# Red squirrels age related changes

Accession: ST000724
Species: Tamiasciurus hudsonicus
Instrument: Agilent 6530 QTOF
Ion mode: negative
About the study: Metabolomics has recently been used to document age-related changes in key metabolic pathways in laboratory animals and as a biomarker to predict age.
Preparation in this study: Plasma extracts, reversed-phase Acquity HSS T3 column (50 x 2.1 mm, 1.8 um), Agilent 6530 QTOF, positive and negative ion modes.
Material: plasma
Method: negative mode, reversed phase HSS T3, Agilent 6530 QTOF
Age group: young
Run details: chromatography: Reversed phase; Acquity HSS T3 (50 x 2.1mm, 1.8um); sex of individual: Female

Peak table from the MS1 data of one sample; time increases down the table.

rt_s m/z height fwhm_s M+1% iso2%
1372 822.487 1.8e3 6 - -
1372 404.167 1.8e3 3 - -
1372 870.531 1.2e3 2 74 -
1372 768.459 8.9e2 5 - -
1372 976.548 8.5e2 5 - -
1372 744.456 2.8e3 5 50 -
1372 395.133 2.1e3 5 - -
1372 734.450 1.3e3 4 - -
1372 841.369 8.6e2 5 - -
1373 684.444 3.5e3 3 59 30
1373 636.426 2.2e3 4 - -
1373 844.508 2.0e3 13 51 -
1373 728.417 1.3e3 4 - -
1373 659.400 1.3e3 3 - -
1373 435.302 1.2e3 4 - -
1373 788.977 9.8e2 2 - -
1373 784.458 9.5e2 5 - -
1373 682.418 9.2e2 4 - -
1373 618.395 8.6e2 3 - -
1373 687.436 8.5e2 3 - -
1373 747.459 8.4e2 3 - -
1373 790.484 8.3e2 3 - -
1373 432.142 3.5e3 3 - -
1373 293.208 3.4e3 2 - -
1373 531.346 3.2e3 3 34 -
1373 663.413 3.2e3 4 34 -
1373 670.432 3.2e3 3 - -
1373 610.395 2.8e3 3 - -
1373 592.405 2.7e3 3 - -
1373 603.372 2.6e3 4 45 73
1373 412.125 2.6e3 2 - -
1373 611.397 2.4e3 3 - -
1373 459.199 2.4e3 5 32 -
1373 805.659 2.4e3 3 65 -
1373 968.620 2.1e3 2 79 85
1373 706.415 2.0e3 3 52 -
1373 964.715 2.0e3 3 - -
1373 353.178 1.9e3 4 - -
1373 593.409 1.9e3 3 - -
1373 758.401 1.9e3 3 60 -
